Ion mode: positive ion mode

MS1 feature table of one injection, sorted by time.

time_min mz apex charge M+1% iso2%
17.54 616.586 4.2e1 - - -
17.54 560.523 3.6e1 - - -
17.54 684.656 2.7e1 - - -
17.54 158.969 2.5e1 - - -
17.54 124.093 1.3e1 - - -
17.54 149.939 8.1e0 - - -
17.55 639.590 2.7e1 - - -
17.55 573.537 2.1e1 - - -
17.55 726.708 1.5e1 - - -
17.55 359.244 1.3e1 - - -
17.55 136.025 1.1e1 - - -
17.55 628.596 3.3e1 - - -
17.55 587.541 3.1e1 - - -
17.55 670.631 3.0e1 - - -
17.55 685.647 2.3e1 - - -
17.55 391.298 1.9e1 - - -
17.55 834.770 1.2e1 - - -
17.56 548.523 3.5e1 - - -
17.56 589.558 3.4e1 - - -
17.57 633.628 3.1e1 - - -
17.57 570.601 1.8e1 - - -
17.57 734.751 1.4e1 - - -
17.58 686.668 3.8e1 - - -
17.58 549.522 2.8e1 - - -
17.58 128.150 2.5e1 - - -
17.58 584.600 2.2e1 - - -
17.58 103.136 1.4e1 - - -
17.58 170.100 9.1e0 - - -
17.59 588.544 4.1e1 - - -
17.59 651.661 3.1e1 - - -
17.60 182.200 4.2e1 - - -
17.60 540.552 4.2e1 - - -
17.60 609.627 3.2e1 - - -
17.60 671.633 2.3e1 - - -
17.60 778.814 7.6e0 - - -
17.61 672.658 3.0e1 - - -
17.61 680.703 2.5e1 - - -
17.61 553.552 2.4e1 - - -
17.61 487.366 1.7e1 - - -
17.61 524.537 4.2e1 - - -
17.61 706.700 3.6e1 - - -
17.61 413.287 3.5e1 - - -
17.61 536.533 3.4e1 - - -
17.61 273.174 3.3e1 - - -
17.61 551.534 2.9e1 - - -
17.61 129.996 2.9e1 - - -
17.62 616.592 3.8e1 - - -
17.62 629.590 3.3e1 - - -
17.62 565.562 3.3e1 - - -
17.62 526.543 3.3e1 - - -
17.62 520.491 2.7e1 - - -
17.62 601.534 2.5e1 - - -
17.62 149.934 7.1e0 - - -
17.63 766.746 2.9e1 - - -
17.63 145.993 2.1e1 - - -
17.63 482.477 1.7e1 - - -
17.64 469.936 4.4e1 - - -
17.64 690.684 4.2e1 - - -
17.64 635.634 3.6e1 - - -
17.64 657.613 2.7e1 - - -
17.64 709.701 1.8e1 - - -
17.64 841.817 1.6e1 - - -
17.64 466.457 1.0e1 - - -
17.64 731.607 6.7e0 - - -
17.65 704.684 3.9e1 - - -
17.65 702.687 3.4e1 - - -
17.65 691.672 3.3e1 - - -
17.65 521.484 2.4e1 - - -
17.65 611.641 2.0e1 - - -
17.65 974.831 1.7e1 - - -
17.66 401.951 3.1e1 - - -
17.66 645.619 3.1e1 - - -
17.66 652.666 4.6e1 - - -
17.66 906.837 3.1e1 - - -
17.66 681.679 2.7e1 - - -
17.66 670.640 2.7e1 - - -
17.66 546.512 2.6e1 - - -
17.66 803.783 1.2e1 - - -
17.67 589.545 3.7e1 - - -
17.67 639.571 2.1e1 - - -
17.67 1042.824 1.6e1 - - -
17.67 463.396 9.1e0 - - -
17.68 635.625 4.6e1 - - -
17.68 560.529 2.9e1 - - -
17.68 585.511 1.8e1 - - -
17.68 903.748 1.0e1 - - -
17.68 808.816 9.1e0 - - -
17.69 601.557 3.2e1 - - -
17.69 484.502 1.9e1 - - -
17.69 569.867 1.5e1 - - -
17.70 522.504 4.2e1 - - -
17.70 631.599 4.0e1 - - -
17.70 647.639 3.5e1 - - -
17.70 531.472 2.7e1 - - -
17.70 666.828 2.5e1 - - -
17.70 804.784 1.3e1 - - -
17.71 616.582 4.4e1 - - -
17.71 661.636 3.8e1 - - -
17.71 656.613 3.5e1 - - -
17.71 539.548 2.8e1 - - -
